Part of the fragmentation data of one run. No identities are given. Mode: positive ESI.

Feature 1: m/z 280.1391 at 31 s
76.0584 4
81.0336 3
83.0831 3
109.0261 3
118.0859 3
127.0385 6
130.0844 13
137.0778 4
138.0524 3
143.0548 3
145.0197 4
149.1238 4
160.0378 3
161.0671 9
163.0609 4
176.0901 3
184.0883 3
196.0963 23
197.1026 3
198.1098 9
207.1223 3
216.1241 36
217.1272 7
221.2226 3
223.0962 3
232.9966 3
233.1117 3
234.1338 6
244.1152 36
245.1219 3
246.0654 3
262.1261 100
262.1762 4
263.1279 8
264.0932 7
280.1400 28

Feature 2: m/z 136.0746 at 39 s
88.0222 3
91.0530 35
109.0620 3
118.0628 3
118.9392 3
119.0490 33
136.0750 100

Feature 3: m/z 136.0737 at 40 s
78.9966 4
116.9707 6
119.0483 21
136.0751 100

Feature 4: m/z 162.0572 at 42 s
75.0256 4
84.9591 6
88.0365 6
105.9321 9
114.9653 5
116.0516 44
117.0208 7
117.0546 5
117.0714 10
133.0290 6
139.1098 4
145.0086 8
151.0177 4
162.0558 100

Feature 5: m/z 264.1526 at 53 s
79.0525 3
86.0945 4
98.0949 3
127.0536 4
128.1074 12
131.0643 5
132.0568 3
136.1083 4
140.0633 3
144.0611 4
145.0715 5
149.1294 4
154.0459 2
167.0190 3
169.0650 3
170.9943 4
173.0114 3
180.9888 3
182.1154 15
189.0017 2
200.1274 66
201.1165 4
203.8665 3
210.1175 3
214.0652 3
217.0607 4
218.1432 19
224.0130 5
228.1242 28
229.1281 11
237.0693 4
244.9299 2
246.1350 100
246.2881 4
247.1328 9

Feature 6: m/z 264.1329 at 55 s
82.0267 2
115.0395 3
123.0796 5
128.1034 5
131.0553 9
132.0983 3
135.0996 3
144.0669 3
158.1208 4
168.8172 3
182.1200 7
185.1102 3
191.0262 2
198.1194 3
200.1286 53
201.1338 4
218.1387 9
228.1259 16
229.1226 4
233.0562 3
237.0100 2
246.1325 100
247.1392 5
262.1282 2

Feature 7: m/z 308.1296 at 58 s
86.0950 6
87.0291 4
97.0642 3
128.1035 3
135.0829 3
137.0077 4
153.9526 3
156.0922 3
157.0371 6
158.0434 3
158.1220 3
161.0569 3
170.0431 4
172.0948 4
175.0480 4
184.0603 3
191.0600 5
195.1312 4
198.0424 3
205.0511 3
219.1312 5
226.1072 13
234.0602 4
236.9411 3
244.1178 35
246.1261 3
248.0790 4
262.1280 39
264.1251 7
272.1131 51
290.1208 100
291.1323 17
292.1240 3
300.0662 3
306.1684 4
308.1317 90

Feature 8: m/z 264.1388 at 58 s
86.0969 19
111.0005 6
129.1109 5
139.0942 4
144.0645 4
150.0586 5
154.1248 5
158.0777 7
160.0623 4
170.9996 4
182.1181 6
183.1242 4
195.0165 4
198.1050 6
200.1263 75
201.1324 13
205.0055 8
218.1360 46
219.1410 3
220.0499 7
220.1461 6
228.1264 36
229.1180 5
246.1328 100
247.1327 8
264.1428 37

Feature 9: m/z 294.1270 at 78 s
86.0950 9
88.0382 3
108.0472 3
118.9176 5
132.1081 13
144.0401 4
154.0530 4
156.1031 5
156.8900 3
161.0697 9
164.0959 6
170.9427 6
183.1696 4
185.0342 3
194.1178 3
199.1800 7
201.8811 6
210.1101 11
211.1192 4
212.1282 3
218.0487 6
228.9993 3
230.1404 29
230.8674 5
231.1454 8
248.1506 10
248.9949 3
258.1306 36
259.8964 4
272.9050 5
273.0818 6
276.1068 9
276.1440 100
277.1517 23

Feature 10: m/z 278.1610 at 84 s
84.0786 3
85.0296 2
87.0311 2
98.0941 2
128.1065 5
140.0720 6
142.1212 2
145.0745 6
146.0766 3
156.1015 5
162.0743 2
164.9823 2
166.9370 2
196.1371 2
201.1304 2
214.1432 36
215.1473 4
232.1540 11
241.0143 3
242.1365 38
243.1429 6
260.1480 100
261.1548 12
264.2193 2
278.1577 26

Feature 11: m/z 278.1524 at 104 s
84.0446 5
86.0969 4
116.0017 2
122.0604 3
127.0550 2
127.0881 2
140.1095 6
144.1000 4
145.0732 16
156.1069 4
162.9412 2
186.1131 3
196.1342 13
197.1231 3
214.1433 35
215.1486 4
232.1508 8
242.0997 2
242.1387 45
243.1402 4
260.1490 100
261.1503 16

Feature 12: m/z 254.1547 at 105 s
85.0996 5
98.0593 5
113.0580 5
115.0739 6
137.0257 4
154.0724 4
167.1151 6
167.1552 4
175.0303 6
194.1290 4
195.0054 6
195.0770 6
195.1126 100
197.9054 4
210.0527 10
211.0391 8
211.9361 4
213.1391 9
216.8911 7
237.1240 5
238.0662 5
238.1128 8

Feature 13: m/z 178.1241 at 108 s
107.0502 11
117.9806 7
119.0501 25
120.0526 7
130.9650 8
131.0007 19
132.0054 6
136.9272 5
149.0139 30
167.0220 12
178.1213 100

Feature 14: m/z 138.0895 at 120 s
107.9571 13
114.9674 8
117.0284 10
123.0667 5
125.9642 8
126.0312 9
138.0909 100

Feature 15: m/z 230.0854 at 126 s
116.0675 10
119.0513 8
123.0111 14
125.0058 40
136.9297 8
168.1318 8
175.1161 9
185.0281 100
186.9592 14
210.9637 8
212.1282 9

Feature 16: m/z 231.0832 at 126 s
90.0507 3
94.0414 1
125.0051 5
125.9968 2
131.0948 2
148.0909 2
155.9722 2
160.9767 2
173.0761 2
183.0298 2
185.0259 10
186.0295 4
186.0745 1
188.0191 3
191.9754 2
192.0365 1
196.9184 1
197.0484 1
212.9459 2
212.9971 1
221.0340 2
231.0825 100

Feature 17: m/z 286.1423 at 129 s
88.0218 13
89.0262 7
110.0674 7
116.0176 12
120.0773 9
125.0061 7
127.0552 10
145.0405 8
147.0674 5
184.0807 7
185.0135 4
185.0805 6
215.1265 10
217.0454 7
218.0274 9
221.0314 6
222.0301 7
238.1144 6
241.1026 4
242.0273 9
243.0537 5
248.9064 9
254.0956 8
258.1281 6
264.0414 15
266.2202 7
267.0864 5
286.1426 100

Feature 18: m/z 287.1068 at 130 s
88.0201 19
96.0512 8
111.0717 8
116.0165 30
116.0330 16
116.0505 9
124.0753 7
125.0084 13
127.0223 16
138.0524 8
138.0956 8
147.0580 19
157.0654 6
157.9991 8
160.0042 10
160.1028 6
165.0716 8
170.0560 6
172.0448 9
180.0460 7
188.0591 6
198.0589 22
215.0868 8
215.1176 24
216.1294 8
218.0182 9
223.1468 8
227.0682 17
240.0895 7
242.0467 100
250.1143 8
251.1593 9
262.8523 8
279.0710 9
285.1598 7
287.1060 38

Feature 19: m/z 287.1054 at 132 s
88.0214 53
95.0511 5
113.0563 5
116.0162 55
116.0707 5
117.0175 6
117.0422 9
125.0035 5
127.0198 19
128.0207 10
129.0869 5
138.0539 6
160.0092 8
161.0612 5
170.0628 28
175.0800 5
180.0495 9
185.0615 18
198.0594 37
199.0637 8
209.8517 5
211.0818 8
213.1208 5
215.1226 19
216.1230 8
220.9693 8
223.0344 5
223.0672 5
227.0687 5
231.0967 9
242.0482 100
243.0519 8
246.0791 4
258.0527 7
268.2784 5
287.1070 48

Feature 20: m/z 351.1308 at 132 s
91.0563 8
106.0641 47
107.0570 6
120.0782 10
123.0882 6
128.0679 6
132.0423 10
133.0636 6
148.0732 44
154.0651 6
159.1153 9
176.0681 17
177.0714 9
177.1165 7
193.0986 100
194.0944 21
209.0914 8
214.9867 9
219.0735 9
222.0129 6
231.1431 8
249.0640 8
250.9907 7
258.1338 12
259.1228 6
264.0953 38
266.0332 5
290.1121 8
292.0880 24
293.0924 9
314.0991 7
315.0549 6
327.1376 7
335.1518 7
341.6721 7
349.1286 7

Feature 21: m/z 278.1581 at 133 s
76.0550 3
86.0860 3
87.0287 5
99.0422 4
120.9842 4
123.0555 5
127.0771 5
140.0685 9
140.1066 5
145.0704 9
154.0847 4
157.1034 3
163.0245 5
186.1152 6
187.0819 5
189.0247 6
191.0738 7
191.9002 4
193.0996 5
196.1342 5
202.1076 3
204.0736 6
213.9142 4
214.1440 63
215.1475 5
219.0600 6
232.0764 4
232.1490 10
235.0200 3
242.1388 29
243.1476 5
259.0032 5
260.1489 100
261.1497 33

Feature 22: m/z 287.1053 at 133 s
75.0011 6
88.0204 59
95.0489 28
113.0568 8
114.0635 9
115.9906 8
116.0139 37
116.0350 26
117.0228 7
127.0069 10
130.0516 9
138.0499 9
153.0381 11
157.0374 8
159.9969 9
166.0731 8
170.0647 40
173.0791 8
176.9573 13
185.0571 12
187.0711 7
198.0586 53
199.0790 7
211.0890 8
213.0890 7
214.9305 8
215.1176 23
225.0788 6
242.0489 100
242.9802 6
243.0563 12
248.1433 8
269.1614 13
277.9817 7
285.1848 13
287.1038 41

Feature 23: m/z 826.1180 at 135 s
117.0571 3
170.0614 3
188.0708 23
189.0726 3
205.0961 27
206.0986 3
212.9149 2
227.9274 2
287.9461 4
331.9525 3
393.9649 5
413.9704 4
455.9880 2
475.9960 4
477.9900 5
540.0049 13
558.0049 3
621.9534 3
622.0316 100
623.0323 17
624.0354 4

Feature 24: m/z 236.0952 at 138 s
75.0043 6
81.0637 6
87.0271 10
95.0712 5
100.0351 11
102.0418 7
104.0584 10
108.0430 9
113.0297 12
120.0713 8
125.0045 5
128.0522 100
129.0581 10
131.0028 6
137.9630 10
146.0613 24
147.0618 5
166.0241 10
174.0561 77
175.0651 12
176.0499 7
179.2273 4
184.0492 7
187.0894 5
191.1302 7
192.0996 8
193.9690 8
229.9922 6
236.0943 40

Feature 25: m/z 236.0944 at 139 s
82.0247 6
87.0409 8
100.0409 8
125.0039 7
126.0101 7
128.0286 5
128.0511 80
133.0135 7
144.0850 8
145.0189 7
158.0795 6
165.9617 8
166.0848 16
171.9320 7
174.0569 100
175.0614 20
176.9786 7
189.0798 10
192.0638 7
197.0479 10
206.9752 5
215.0860 8
223.8724 5
236.0928 34

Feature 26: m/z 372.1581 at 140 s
86.0975 4
88.0206 87
89.0199 3
123.0566 4
133.1042 4
153.0409 7
155.0316 7
155.0806 12
156.0821 7
158.0197 3
158.0434 12
159.0519 5
167.0844 3
170.0635 11
172.0755 4
177.1100 3
201.0860 58
202.0881 8
213.0172 4
215.1161 7
226.0812 5
243.0422 3
245.0647 5
256.0495 5
270.9838 6
286.7029 4
288.8798 3
327.0971 35
328.1078 6
328.9793 4
338.7046 4
349.0144 6
356.1066 6
363.1822 5
370.3217 5
372.1585 100

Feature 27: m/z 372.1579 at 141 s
84.0782 8
88.0201 73
128.1125 10
129.0670 9
131.0278 7
155.0834 30
158.0454 9
170.0648 9
185.0240 8
198.1827 7
199.0700 12
201.0233 7
201.0867 100
203.0873 7
208.0476 8
219.1211 6
229.9311 8
240.1584 9
245.0560 10
256.0003 6
282.0604 8
283.0898 8
324.0477 7
327.0992 49
328.0962 6
329.1019 9
330.9669 6
335.0925 7
348.9945 13
355.0240 6
357.2053 8
358.0105 16
367.7896 7
370.0574 6
370.1518 6
372.1591 95

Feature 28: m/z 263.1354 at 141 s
84.0434 3
133.1040 2
148.0569 3
165.9647 2
194.1301 3
241.0878 3
250.2739 3
252.0800 3
256.7663 3
256.9017 3
261.1304 100
263.1339 31

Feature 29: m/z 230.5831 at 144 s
79.0160 9
86.0985 11
87.0988 7
91.0554 6
94.0440 11
102.0548 11
103.0310 8
111.0887 11
116.0680 14
116.0827 8
120.0446 16
125.0051 9
129.0500 10
129.0909 6
146.0512 6
147.0033 7
157.0436 8
159.0081 15
163.0345 5
170.0586 16
171.0633 6
172.9595 6
177.0957 8
188.1140 7
189.0841 7
190.0387 8
202.2141 5
203.0220 6
207.9910 9
208.0520 100
209.0646 11
211.1026 10
214.0619 8
215.0318 6
217.0009 7

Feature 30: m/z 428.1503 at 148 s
110.0589 3
111.0422 3
137.0406 4
143.0139 5
148.0585 3
151.8359 3
152.0337 14
155.0812 6
170.0451 3
173.0947 4
174.0931 4
179.0724 5
183.0742 11
201.0879 10
209.0470 3
212.0554 21
228.0350 4
229.0768 15
256.0933 4
257.0796 9
305.0368 5
313.0138 4
315.1572 3
325.0960 4
338.1261 4
338.1680 3
349.1884 6
365.9969 4
376.0897 3
383.0900 100
384.0911 13
385.1113 5
391.0237 5
409.1720 4
421.6899 3
428.1479 65

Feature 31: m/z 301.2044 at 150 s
89.0583 35
90.0623 4
133.0851 27
134.0880 3
177.1118 17
239.1516 4
283.1742 100
284.1796 20
285.1784 3

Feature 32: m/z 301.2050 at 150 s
89.0588 27
133.0852 26
134.0883 2
177.1117 13
195.1212 2
239.1451 2
283.1743 100
284.1801 15
285.1790 3

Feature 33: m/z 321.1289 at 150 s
136.9275 2
189.0454 2
193.1208 2
207.0564 3
261.1287 5
281.1207 2
319.1372 100
321.1317 23

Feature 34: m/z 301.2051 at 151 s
89.0590 28
133.0850 23
177.1115 13
195.1229 3
239.1488 3
283.1748 100
284.1777 13

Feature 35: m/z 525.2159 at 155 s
129.0623 7
178.0586 11
190.0868 8
226.0785 7
240.0957 9
244.0426 8
245.0302 6
245.0570 6
267.1187 8
267.9606 5
270.0923 5
278.9657 6
281.9630 6
285.1231 9
290.0739 7
302.1107 10
318.1465 11
319.0641 7
329.0861 8
344.2001 8
347.9109 11
349.1845 100
350.1895 27
351.1839 6
354.2219 10
361.0723 11
380.1781 6
387.1264 6
389.0569 8
391.0337 7
407.9846 6
431.1899 7
485.1106 10
507.1680 9
523.2787 7
525.2186 81

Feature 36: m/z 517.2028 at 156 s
125.0767 4
133.0839 3
159.0789 5
177.0307 4
192.1009 3
199.0026 3
286.8309 3
322.1390 4
324.0044 3
324.8714 3
327.2072 10
331.1710 3
334.2898 3
345.1523 3
347.1183 3
357.1892 5
365.1264 4
375.2005 5
376.8076 5
383.8709 3
394.2164 4
396.1154 3
411.1425 6
422.1486 3
423.2490 3
436.9551 4
437.1630 4
437.2337 58
438.2386 8
472.0584 5
499.1259 3
499.1888 19
506.2509 3
512.6540 3
515.1433 3
517.2009 100

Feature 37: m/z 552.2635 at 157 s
124.0749 8
131.0041 14
132.9332 11
133.0850 12
138.0558 8
138.0862 9
154.0484 9
157.0775 8
192.9699 12
225.1255 10
232.0602 8
239.1373 8
256.1394 8
264.9364 8
265.1678 12
267.1059 14
270.8943 10
327.1957 8
329.0102 9
330.1015 10
339.0106 7
355.1456 9
371.2323 50
372.2299 16
378.1492 8
393.2111 28
418.0080 8
453.1057 9
492.6636 9
493.1298 12
509.1915 8
537.4684 11
543.6108 8
550.2554 8
550.2772 11
552.2599 100

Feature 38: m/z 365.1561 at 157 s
102.0534 1
116.0731 1
130.0659 1
151.0950 1
159.0929 1
160.0427 2
171.1317 1
175.9829 1
176.0768 1
181.8332 1
182.0943 1
189.0419 1
200.0664 2
202.0347 1
210.0949 2
224.1141 1
245.0823 1
250.1208 1
261.1356 1
269.1164 1
271.1054 1
278.0959 1
295.1074 1
304.1185 1
304.9811 1
308.0424 1
308.1401 1
315.0016 1
319.1683 1
327.1100 1
345.1105 1
345.1349 1
355.6976 1
363.1229 2
363.1583 3
365.1567 100

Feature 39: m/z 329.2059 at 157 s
87.0418 3
89.0590 92
90.0640 6
133.0854 100
134.0892 9
177.1115 43
178.1141 7
195.1225 2
221.1380 10
239.1467 9
283.1753 8
327.2009 96
329.2067 5

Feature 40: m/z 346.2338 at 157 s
89.0589 39
90.0626 2
133.0853 43
134.0890 5
177.1114 22
178.1140 3
183.0764 2
221.1395 5
239.1475 3
283.1737 4
327.2011 100
328.2041 28
329.2049 5
344.2275 7

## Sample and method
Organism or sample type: Homo sapiens
Instrument: maXis
Study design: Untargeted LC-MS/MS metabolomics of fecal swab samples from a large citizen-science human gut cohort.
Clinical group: unhealthy (not otherwise specified)
Material: feces
Extract: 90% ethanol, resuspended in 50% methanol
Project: AmericanGut3K dataset
